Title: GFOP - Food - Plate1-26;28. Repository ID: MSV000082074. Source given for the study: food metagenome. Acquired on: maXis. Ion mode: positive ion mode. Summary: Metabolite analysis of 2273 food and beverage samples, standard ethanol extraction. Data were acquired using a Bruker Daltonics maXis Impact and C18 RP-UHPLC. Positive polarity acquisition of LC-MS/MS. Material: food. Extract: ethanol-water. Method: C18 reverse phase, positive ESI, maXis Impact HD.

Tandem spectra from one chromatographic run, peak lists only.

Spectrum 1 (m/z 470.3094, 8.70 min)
<pre>
283.259 | 100%
284.264 | 22%
377.212 | 3%
285.264 | 3%
333.180 | 3%
</pre>

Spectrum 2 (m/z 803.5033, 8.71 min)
<pre>
803.503 | 100%
311.290 | 7%
312.294 | 3%
283.260 | 1%
284.264 | 1%
133.084 | 1%
</pre>

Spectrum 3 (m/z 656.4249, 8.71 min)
<pre>
311.290 | 100%
312.294 | 25%
133.083 | 13%
89.059 | 8%
177.110 | 5%
653.387 | 5%
287.146 | 4%
331.170 | 4%
653.887 | 4%
111.042 | 3%
243.119 | 3%
313.296 | 3%
375.195 | 2%
199.094 | 2%
155.067 | 2%
239.145 | 2%
</pre>

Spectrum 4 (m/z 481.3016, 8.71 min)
<pre>
481.300 | 100%
283.259 | 73%
284.261 | 15%
478.290 | 11%
478.788 | 11%
479.290 | 6%
89.060 | 6%
174.071 | 5%
311.285 | 5%
479.798 | 3%
133.082 | 3%
161.061 | 3%
277.090 | 3%
350.171 | 3%
</pre>

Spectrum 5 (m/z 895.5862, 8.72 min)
<pre>
895.586 | 100%
283.259 | 3%
284.263 | 2%
</pre>

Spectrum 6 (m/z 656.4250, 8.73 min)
<pre>
311.290 | 100%
312.294 | 24%
133.084 | 12%
89.059 | 6%
177.110 | 5%
653.386 | 5%
287.144 | 4%
155.068 | 3%
243.119 | 3%
331.173 | 3%
313.298 | 3%
653.886 | 2%
111.042 | 2%
</pre>

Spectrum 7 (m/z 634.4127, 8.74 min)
<pre>
311.290 | 100%
312.293 | 22%
133.084 | 14%
89.059 | 9%
177.108 | 4%
631.876 | 4%
631.373 | 4%
243.120 | 3%
331.170 | 3%
199.093 | 3%
287.143 | 3%
313.297 | 3%
111.043 | 2%
</pre>

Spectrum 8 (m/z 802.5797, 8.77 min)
<pre>
283.259 | 100%
284.263 | 19%
133.084 | 8%
802.580 | 7%
177.109 | 4%
89.059 | 3%
785.553 | 2%
</pre>

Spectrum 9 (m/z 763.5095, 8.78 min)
<pre>
763.510 | 100%
284.263 | 1%
283.260 | 1%
</pre>

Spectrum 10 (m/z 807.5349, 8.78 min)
<pre>
807.535 | 100%
283.260 | 2%
284.262 | 1%
804.505 | 1%
311.290 | 1%
</pre>

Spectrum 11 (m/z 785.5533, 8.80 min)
<pre>
283.259 | 100%
184.070 | 94%
284.263 | 25%
311.291 | 12%
133.084 | 7%
719.482 | 5%
89.059 | 4%
185.072 | 4%
782.493 | 4%
312.293 | 3%
285.265 | 3%
124.997 | 2%
</pre>

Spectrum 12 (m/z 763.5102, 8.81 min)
<pre>
763.510 | 100%
760.484 | 5%
184.070 | 3%
761.484 | 2%
311.291 | 2%
283.260 | 1%
759.475 | 1%
284.262 | 1%
133.083 | 1%
309.275 | 1%
</pre>

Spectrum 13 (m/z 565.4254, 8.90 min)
<pre>
283.260 | 100%
284.263 | 23%
310.308 | 21%
282.277 | 21%
297.275 | 9%
311.290 | 8%
299.303 | 6%
327.337 | 4%
309.324 | 4%
281.291 | 3%
285.267 | 3%
</pre>

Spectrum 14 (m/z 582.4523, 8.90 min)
<pre>
283.260 | 100%
284.263 | 16%
311.292 | 12%
552.329 | 9%
297.276 | 9%
580.341 | 7%
580.844 | 5%
312.296 | 4%
558.018 | 4%
553.338 | 2%
177.113 | 2%
133.081 | 2%
</pre>

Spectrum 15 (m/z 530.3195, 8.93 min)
<pre>
530.318 | 100%
297.276 | 52%
298.279 | 11%
89.059 | 5%
311.293 | 3%
</pre>

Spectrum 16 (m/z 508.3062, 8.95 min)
<pre>
297.274 | 100%
508.307 | 97%
298.279 | 18%
133.086 | 9%
311.293 | 4%
177.108 | 4%
89.058 | 4%
</pre>

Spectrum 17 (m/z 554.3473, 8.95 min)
<pre>
554.348 | 100%
297.276 | 15%
311.290 | 10%
223.058 | 4%
552.334 | 4%
552.836 | 4%
355.066 | 3%
298.278 | 3%
551.630 | 3%
285.005 | 3%
299.059 | 3%
225.044 | 2%
312.299 | 2%
89.060 | 2%
281.047 | 2%
133.084 | 1%
356.069 | 1%
266.998 | 1%
134.089 | 1%
371.099 | 1%
</pre>

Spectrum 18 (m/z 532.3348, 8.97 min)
<pre>
532.335 | 100%
297.275 | 19%
298.279 | 4%
311.291 | 3%
133.084 | 1%
530.319 | 1%
333.176 | 1%
299.276 | 1%
174.072 | 1%
</pre>

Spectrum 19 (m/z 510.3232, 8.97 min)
<pre>
510.322 | 100%
297.276 | 23%
298.281 | 4%
508.302 | 2%
507.311 | 2%
311.287 | 2%
89.060 | 1%
133.084 | 1%
377.208 | 1%
177.115 | 1%
283.253 | 1%
</pre>

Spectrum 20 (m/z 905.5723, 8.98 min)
<pre>
905.572 | 100%
297.274 | 4%
298.281 | 2%
</pre>

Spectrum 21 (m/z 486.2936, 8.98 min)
<pre>
297.275 | 100%
298.280 | 25%
133.087 | 6%
</pre>

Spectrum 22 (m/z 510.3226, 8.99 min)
<pre>
510.322 | 100%
297.274 | 25%
298.279 | 5%
311.288 | 5%
508.312 | 3%
217.107 | 3%
</pre>

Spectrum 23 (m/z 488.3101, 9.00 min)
<pre>
488.309 | 100%
297.276 | 30%
298.280 | 13%
485.806 | 4%
184.950 | 3%
</pre>

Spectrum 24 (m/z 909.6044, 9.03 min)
<pre>
909.604 | 100%
297.276 | 4%
298.279 | 3%
907.580 | 1%
906.574 | 1%
299.282 | 1%
773.494 | 1%
</pre>

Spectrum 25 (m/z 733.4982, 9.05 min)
<pre>
733.500 | 100%
730.472 | 27%
311.293 | 11%
731.475 | 9%
729.468 | 5%
312.294 | 3%
184.070 | 1%
298.272 | 1%
133.084 | 1%
297.275 | 1%
299.280 | 1%
729.947 | 1%
339.320 | 1%
730.948 | 1%
</pre>

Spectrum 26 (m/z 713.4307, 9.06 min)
<pre>
713.430 | 100%
311.291 | 18%
297.276 | 11%
312.295 | 4%
298.280 | 2%
133.085 | 1%
381.295 | 1%
353.260 | 1%
177.112 | 1%
89.060 | 1%
313.302 | 1%
569.307 | 1%
523.277 | 1%
283.258 | 1%
</pre>

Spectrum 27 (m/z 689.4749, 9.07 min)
<pre>
689.475 | 100%
311.291 | 30%
686.445 | 18%
312.295 | 6%
687.454 | 5%
133.084 | 2%
685.446 | 2%
313.296 | 1%
89.058 | 1%
297.275 | 1%
155.069 | 1%
99.041 | 1%
</pre>

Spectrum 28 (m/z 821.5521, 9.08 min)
<pre>
821.553 | 100%
298.279 | 2%
297.276 | 2%
381.293 | 1%
299.282 | 1%
</pre>

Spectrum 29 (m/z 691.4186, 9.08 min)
<pre>
691.418 | 100%
689.474 | 26%
311.291 | 17%
312.293 | 4%
133.082 | 1%
177.111 | 1%
313.298 | 1%
</pre>

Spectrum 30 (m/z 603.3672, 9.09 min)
<pre>
603.367 | 100%
601.423 | 68%
311.292 | 29%
312.295 | 7%
133.083 | 1%
</pre>

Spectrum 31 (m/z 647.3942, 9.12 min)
<pre>
647.393 | 100%
311.291 | 21%
312.294 | 5%
645.450 | 3%
133.085 | 1%
89.058 | 1%
313.295 | 1%
479.242 | 1%
</pre>

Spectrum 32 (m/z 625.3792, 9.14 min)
<pre>
625.379 | 100%
622.023 | 44%
311.291 | 19%
623.026 | 11%
312.294 | 5%
540.000 | 5%
297.275 | 4%
477.985 | 2%
558.013 | 2%
133.085 | 1%
475.989 | 1%
393.965 | 1%
455.980 | 1%
413.973 | 1%
</pre>

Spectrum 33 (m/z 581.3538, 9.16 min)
<pre>
581.352 | 100%
311.291 | 19%
312.294 | 4%
133.084 | 1%
89.059 | 1%
313.297 | 1%
</pre>

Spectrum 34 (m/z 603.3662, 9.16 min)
<pre>
603.365 | 100%
311.290 | 18%
601.422 | 8%
312.293 | 4%
133.084 | 1%
89.059 | 1%
</pre>

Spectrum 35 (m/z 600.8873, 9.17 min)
<pre>
311.290 | 100%
312.294 | 19%
133.084 | 4%
89.060 | 3%
177.109 | 3%
313.304 | 2%
435.215 | 2%
</pre>

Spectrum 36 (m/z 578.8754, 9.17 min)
<pre>
311.291 | 100%
312.295 | 21%
297.275 | 8%
435.214 | 3%
89.059 | 3%
133.084 | 3%
313.297 | 2%
99.043 | 2%
177.111 | 2%
</pre>

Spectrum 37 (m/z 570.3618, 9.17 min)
<pre>
311.291 | 100%
312.294 | 20%
133.083 | 4%
89.060 | 3%
313.295 | 3%
391.191 | 3%
479.242 | 3%
99.044 | 3%
435.215 | 2%
</pre>

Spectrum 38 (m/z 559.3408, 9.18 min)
<pre>
559.340 | 100%
311.291 | 19%
312.294 | 4%
557.398 | 2%
133.084 | 1%
556.328 | 1%
</pre>

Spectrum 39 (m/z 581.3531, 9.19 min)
<pre>
581.352 | 100%
311.291 | 47%
312.295 | 10%
297.275 | 8%
133.084 | 3%
89.059 | 2%
313.296 | 2%
298.278 | 2%
177.109 | 1%
</pre>

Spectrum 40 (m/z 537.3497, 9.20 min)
<pre>
311.291 | 100%
312.294 | 23%
89.059 | 4%
133.083 | 4%
297.275 | 3%
313.297 | 3%
</pre>

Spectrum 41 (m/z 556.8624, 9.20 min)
<pre>
311.291 | 100%
312.294 | 19%
133.083 | 3%
89.059 | 2%
313.297 | 2%
</pre>

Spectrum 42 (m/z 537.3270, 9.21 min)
<pre>
537.327 | 100%
311.291 | 30%
312.294 | 8%
297.275 | 2%
133.085 | 1%
89.059 | 1%
534.314 | 1%
</pre>

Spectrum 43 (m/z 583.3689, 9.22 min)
<pre>
583.368 | 100%
311.291 | 15%
312.295 | 4%
581.353 | 2%
581.855 | 1%
133.082 | 1%
313.297 | 1%
</pre>

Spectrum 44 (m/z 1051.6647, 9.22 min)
<pre>
1051.664 | 100%
311.291 | 6%
312.294 | 3%
133.083 | 1%
</pre>

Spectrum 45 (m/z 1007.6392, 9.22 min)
<pre>
1007.639 | 100%
311.291 | 3%
312.294 | 2%
</pre>

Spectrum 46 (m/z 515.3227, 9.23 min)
<pre>
311.291 | 100%
513.371 | 29%
312.294 | 24%
133.084 | 5%
512.807 | 3%
512.307 | 3%
313.296 | 3%
89.060 | 3%
</pre>

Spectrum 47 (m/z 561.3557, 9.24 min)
<pre>
561.355 | 100%
311.291 | 17%
312.294 | 4%
559.340 | 1%
133.084 | 1%
559.842 | 1%
89.060 | 1%
313.296 | 1%
</pre>

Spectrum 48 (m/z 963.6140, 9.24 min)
<pre>
963.613 | 100%
311.290 | 2%
312.294 | 2%
</pre>

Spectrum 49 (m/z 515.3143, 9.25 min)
<pre>
311.291 | 100%
515.313 | 24%
312.294 | 22%
133.083 | 5%
89.059 | 4%
513.371 | 3%
177.108 | 2%
</pre>

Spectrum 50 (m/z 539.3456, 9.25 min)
<pre>
539.342 | 100%
311.291 | 22%
312.295 | 5%
537.327 | 1%
133.083 | 1%
89.059 | 1%
313.298 | 1%
537.827 | 1%
536.333 | 1%
</pre>

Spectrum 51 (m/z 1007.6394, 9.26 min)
<pre>
311.291 | 100%
1007.639 | 78%
312.294 | 23%
133.084 | 10%
177.109 | 5%
89.059 | 3%
313.298 | 3%
989.686 | 3%
355.318 | 3%
443.368 | 2%
</pre>

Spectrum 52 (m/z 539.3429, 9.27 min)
<pre>
539.343 | 100%
311.290 | 18%
312.293 | 4%
537.330 | 1%
89.060 | 1%
133.084 | 1%
536.333 | 1%
313.297 | 1%
537.830 | 1%
</pre>

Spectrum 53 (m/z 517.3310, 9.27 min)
<pre>
517.329 | 100%
311.291 | 34%
312.293 | 8%
133.085 | 2%
89.059 | 2%
515.319 | 1%
313.296 | 1%
</pre>

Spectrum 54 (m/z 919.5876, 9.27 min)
<pre>
919.588 | 100%
311.291 | 2%
312.294 | 2%
</pre>

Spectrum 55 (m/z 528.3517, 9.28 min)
<pre>
311.290 | 100%
312.294 | 24%
133.084 | 4%
313.297 | 4%
89.059 | 3%
421.231 | 3%
377.213 | 3%
525.287 | 2%
</pre>

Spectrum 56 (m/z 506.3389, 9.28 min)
<pre>
311.291 | 100%
312.294 | 22%
313.297 | 3%
133.084 | 3%
377.211 | 3%
333.187 | 2%
</pre>

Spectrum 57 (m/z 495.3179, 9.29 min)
<pre>
495.317 | 100%
311.291 | 52%
312.294 | 11%
89.059 | 3%
492.306 | 2%
133.084 | 2%
492.811 | 1%
313.298 | 1%
</pre>

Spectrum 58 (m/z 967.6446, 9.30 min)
<pre>
967.645 | 100%
311.291 | 3%
312.294 | 2%
963.694 | 1%
</pre>

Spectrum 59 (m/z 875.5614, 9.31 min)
<pre>
875.562 | 100%
311.291 | 13%
312.295 | 4%
133.084 | 1%
313.297 | 1%
857.606 | 1%
</pre>

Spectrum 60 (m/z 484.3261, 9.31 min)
<pre>
311.291 | 100%
312.294 | 23%
313.297 | 4%
109.099 | 3%
333.183 | 2%
377.209 | 2%
133.086 | 2%
481.257 | 2%
</pre>
